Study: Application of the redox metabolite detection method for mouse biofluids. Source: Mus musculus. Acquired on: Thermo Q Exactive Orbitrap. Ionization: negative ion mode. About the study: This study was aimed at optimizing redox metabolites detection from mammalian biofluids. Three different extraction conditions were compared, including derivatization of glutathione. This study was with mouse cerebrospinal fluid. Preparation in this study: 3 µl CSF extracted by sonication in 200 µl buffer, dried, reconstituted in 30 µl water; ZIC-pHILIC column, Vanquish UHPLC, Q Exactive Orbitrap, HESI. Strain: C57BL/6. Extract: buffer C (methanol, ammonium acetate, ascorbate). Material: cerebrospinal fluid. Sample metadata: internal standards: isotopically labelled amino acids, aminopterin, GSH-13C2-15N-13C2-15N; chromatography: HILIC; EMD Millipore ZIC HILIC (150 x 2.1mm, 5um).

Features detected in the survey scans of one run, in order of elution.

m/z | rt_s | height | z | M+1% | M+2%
909.038 | 1171 | 8.8e4 | - | - | -
123.971 | 1171 | 6.3e4 | - | - | -
845.229 | 1171 | 6.2e4 | - | - | -
142.983 | 1171 | 4.9e4 | - | - | -
208.954 | 1171 | 4.7e4 | - | - | -
790.076 | 1171 | 4.5e4 | - | - | -
825.397 | 1171 | 3.8e4 | - | - | -
199.098 | 1171 | 2.5e4 | - | - | -
400.896 | 1171 | 2.1e4 | - | - | -
165.997 | 1171 | 1.9e4 | - | - | -
189.943 | 1173 | 1.3e5 | - | - | -
246.942 | 1173 | 1.0e5 | - | - | -
633.297 | 1173 | 7.7e4 | - | - | -
696.774 | 1173 | 7.5e4 | - | - | -
739.262 | 1173 | 7.1e4 | - | - | -
134.986 | 1173 | 6.6e4 | - | - | -
122.972 | 1173 | 3.8e4 | - | - | -
228.922 | 1173 | 3.4e4 | - | - | -
188.948 | 1173 | 3.4e4 | - | - | -
362.891 | 1173 | 2.9e4 | - | - | -
122.963 | 1173 | 2.8e4 | - | - | -
389.878 | 1173 | 2.6e4 | - | - | -
155.071 | 1173 | 2.4e4 | - | - | -
409.868 | 1173 | 2.1e4 | - | - | -
310.878 | 1173 | 2.0e4 | - | - | -
297.153 | 1173 | 1.9e4 | - | - | -
207.139 | 1173 | 1.8e4 | - | - | -
313.918 | 1174 | 4.1e4 | - | - | -
864.723 | 1174 | 8.3e4 | - | - | -
719.266 | 1174 | 7.9e4 | 2 | 87 | -
825.063 | 1174 | 6.7e4 | - | - | -
507.836 | 1174 | 6.4e4 | - | - | -
560.317 | 1174 | 6.1e4 | - | - | -
860.387 | 1174 | 5.7e4 | - | - | -
951.193 | 1174 | 5.5e4 | - | - | -
966.351 | 1174 | 5.0e4 | - | - | -
228.941 | 1174 | 3.5e4 | - | - | -
314.919 | 1174 | 3.3e4 | - | - | -
654.788 | 1174 | 2.5e4 | - | - | -
376.907 | 1174 | 1.9e4 | - | - | -
294.921 | 1174 | 1.8e4 | - | - | -
673.770 | 1174 | 1.7e4 | - | - | -
579.812 | 1175 | 1.4e5 | - | - | -
683.443 | 1176 | 1.1e5 | - | - | -
970.688 | 1176 | 7.1e4 | - | - | -
163.964 | 1176 | 6.8e4 | - | - | -
187.955 | 1176 | 5.8e4 | - | - | -
803.073 | 1176 | 5.8e4 | - | - | -
202.953 | 1176 | 5.7e4 | - | - | -
739.763 | 1176 | 5.1e4 | - | - | -
82.975 | 1176 | 4.1e4 | - | - | -
951.694 | 1176 | 3.1e4 | - | - | -
944.694 | 1176 | 3.1e4 | - | - | -
168.973 | 1176 | 3.0e4 | - | - | -
91.639 | 1176 | 2.9e4 | - | - | -
154.087 | 1176 | 2.9e4 | - | - | -
112.040 | 1176 | 2.8e4 | - | - | -
295.405 | 1176 | 2.5e4 | - | - | -
249.171 | 1176 | 2.4e4 | - | - | -
790.745 | 1176 | 2.1e4 | - | - | -
548.829 | 1176 | 2.0e4 | - | - | -
653.795 | 1176 | 2.0e4 | - | - | -
449.861 | 1176 | 1.8e4 | - | - | -
346.914 | 1176 | 1.7e4 | - | - | -
356.885 | 1176 | 1.7e4 | - | - | -
237.932 | 1177 | 3.3e4 | - | - | -
171.960 | 1177 | 9.5e4 | - | - | -
295.907 | 1177 | 9.5e4 | - | - | -
277.925 | 1177 | 8.6e4 | - | - | -
666.282 | 1177 | 7.7e4 | - | - | -
441.864 | 1177 | 7.5e4 | - | - | -
480.853 | 1177 | 6.2e4 | - | - | -
293.920 | 1177 | 5.8e4 | - | - | -
102.990 | 1177 | 5.6e4 | - | - | -
93.019 | 1177 | 4.3e4 | - | - | -
134.973 | 1177 | 4.0e4 | - | - | -
122.963 | 1177 | 4.0e4 | - | - | -
399.884 | 1177 | 3.8e4 | - | - | -
966.686 | 1177 | 3.0e4 | - | - | -
91.638 | 1177 | 2.4e4 | - | - | -
419.867 | 1177 | 2.4e4 | - | - | -
221.182 | 1177 | 2.2e4 | - | - | -
227.948 | 1177 | 2.2e4 | - | - | -
125.061 | 1177 | 2.1e4 | - | - | -
100.002 | 1179 | 8.0e4 | - | - | -
838.396 | 1179 | 6.5e4 | - | - | -
100.982 | 1179 | 4.1e4 | - | - | -
188.930 | 1179 | 4.0e4 | - | - | -
240.950 | 1179 | 2.8e4 | - | - | -
223.077 | 1179 | 2.3e4 | - | - | -
932.699 | 1179 | 2.3e4 | - | - | -
206.940 | 1179 | 2.1e4 | - | - | -
348.388 | 1180 | 1.3e5 | 2 | 69 | -
453.850 | 1180 | 1.3e5 | - | - | -
983.677 | 1180 | 1.3e5 | - | - | -
966.016 | 1180 | 7.7e4 | - | - | -
232.925 | 1180 | 4.4e4 | - | - | -
145.984 | 1180 | 3.9e4 | - | - | -
169.087 | 1180 | 3.8e4 | - | - | -
310.935 | 1180 | 3.1e4 | - | - | -
151.077 | 1180 | 1.9e4 | - | - | -
233.191 | 1180 | 1.8e4 | - | - | -
334.917 | 1180 | 1.7e4 | - | - | -
683.778 | 1181 | 3.6e4 | - | - | -
652.791 | 1182 | 1.2e5 | - | - | -
314.900 | 1182 | 8.3e4 | - | - | -
368.885 | 1182 | 7.4e4 | - | - | -
190.944 | 1182 | 7.3e4 | - | - | -
931.696 | 1182 | 7.2e4 | - | - | -
484.850 | 1182 | 7.1e4 | - | - | -
613.301 | 1182 | 7.1e4 | - | - | -
164.964 | 1182 | 6.4e4 | - | - | -
204.971 | 1182 | 6.3e4 | - | - | -
296.908 | 1182 | 5.7e4 | - | - | -
141.982 | 1182 | 5.4e4 | - | - | -
256.927 | 1182 | 5.1e4 | - | - | -
878.714 | 1182 | 4.9e4 | - | - | -
874.051 | 1182 | 4.6e4 | - | - | -
270.942 | 1182 | 4.1e4 | - | - | -
343.897 | 1182 | 4.1e4 | - | - | -
296.919 | 1182 | 2.9e4 | - | - | -
416.900 | 1182 | 1.9e4 | - | - | -
140.966 | 1182 | 1.7e4 | - | - | -
697.108 | 1183 | 1.9e4 | - | - | -
732.095 | 1183 | 1.0e5 | - | - | -
526.828 | 1183 | 7.8e4 | - | - | -
101.989 | 1183 | 6.9e4 | - | - | -
190.955 | 1183 | 5.5e4 | - | - | -
666.783 | 1183 | 5.1e4 | - | - | -
838.730 | 1183 | 4.6e4 | - | - | -
860.721 | 1183 | 4.1e4 | - | - | -
187.061 | 1183 | 2.8e4 | - | - | -
108.045 | 1183 | 2.2e4 | - | - | -
294.921 | 1183 | 2.0e4 | - | - | -
267.233 | 1183 | 1.6e4 | - | - | -
368.384 | 1185 | 9.8e4 | - | - | -
207.953 | 1185 | 8.5e4 | - | - | -
792.246 | 1185 | 7.3e4 | - | - | -
979.347 | 1185 | 7.2e4 | - | - | -
898.210 | 1185 | 5.8e4 | - | - | -
789.743 | 1185 | 5.0e4 | - | - | -
633.797 | 1185 | 4.8e4 | - | - | -
93.019 | 1185 | 3.8e4 | - | - | -
134.047 | 1185 | 2.9e4 | - | - | -
295.405 | 1185 | 2.7e4 | - | - | -
299.044 | 1185 | 2.2e4 | - | - | -
249.171 | 1185 | 2.0e4 | - | - | -
113.036 | 1185 | 1.9e4 | - | - | -
133.066 | 1185 | 1.9e4 | - | - | -
103.413 | 1185 | 1.7e4 | - | - | -
359.892 | 1186 | 4.2e4 | - | - | -
684.111 | 1186 | 2.1e4 | - | - | -
200.957 | 1186 | 8.7e4 | - | - | -
873.717 | 1186 | 6.0e4 | - | - | -
825.231 | 1186 | 6.0e4 | - | - | -
931.028 | 1186 | 5.4e4 | - | - | -
547.828 | 1186 | 4.6e4 | - | - | -
228.944 | 1186 | 4.5e4 | - | - | -
825.398 | 1186 | 4.2e4 | - | - | -
122.972 | 1186 | 3.7e4 | - | - | -
185.971 | 1186 | 3.7e4 | - | - | -
158.989 | 1186 | 3.5e4 | - | - | -
944.361 | 1186 | 3.3e4 | - | - | -
123.056 | 1186 | 2.8e4 | - | - | -
951.694 | 1186 | 2.6e4 | - | - | -
159.103 | 1186 | 2.6e4 | - | - | -
188.932 | 1186 | 2.6e4 | - | - | -
112.999 | 1186 | 2.2e4 | - | - | -
984.675 | 1186 | 2.0e4 | - | - | -
227.071 | 1186 | 1.8e4 | - | - | -
356.905 | 1188 | 2.2e4 | - | - | -
754.087 | 1188 | 1.4e5 | - | - | -
102.990 | 1188 | 6.1e4 | - | - | -
124.972 | 1188 | 6.1e4 | - | - | -
442.865 | 1188 | 4.8e4 | - | - | -
826.734 | 1188 | 4.0e4 | - | - | -
909.371 | 1188 | 3.5e4 | - | - | -
186.972 | 1188 | 2.8e4 | - | - | -
629.787 | 1188 | 2.8e4 | - | - | -
246.930 | 1188 | 2.7e4 | - | - | -
661.451 | 1188 | 1.7e4 | - | - | -
166.066 | 1188 | 1.7e4 | - | - | -
228.920 | 1189 | 5.1e4 | - | - | -
845.730 | 1189 | 4.0e4 | - | - | -
103.040 | 1189 | 2.7e4 | - | - | -
454.352 | 1189 | 2.0e4 | - | - | -
152.989 | 1189 | 1.9e4 | - | - | -
384.876 | 1189 | 1.8e4 | - | - | -
240.059 | 1189 | 1.7e4 | - | - | -
580.313 | 1191 | 2.9e4 | - | - | -
154.087 | 1191 | 2.8e4 | - | - | -
694.767 | 1191 | 2.6e4 | - | - | -
159.066 | 1191 | 2.6e4 | - | - | -
984.179 | 1191 | 2.3e4 | - | - | -
653.796 | 1191 | 1.7e4 | - | - | -
758.759 | 1192 | 8.7e4 | - | - | -
508.836 | 1192 | 3.5e4 | - | - | -
894.702 | 1192 | 2.9e4 | - | - | -
149.010 | 1192 | 2.5e4 | - | - | -
409.867 | 1192 | 2.2e4 | - | - | -
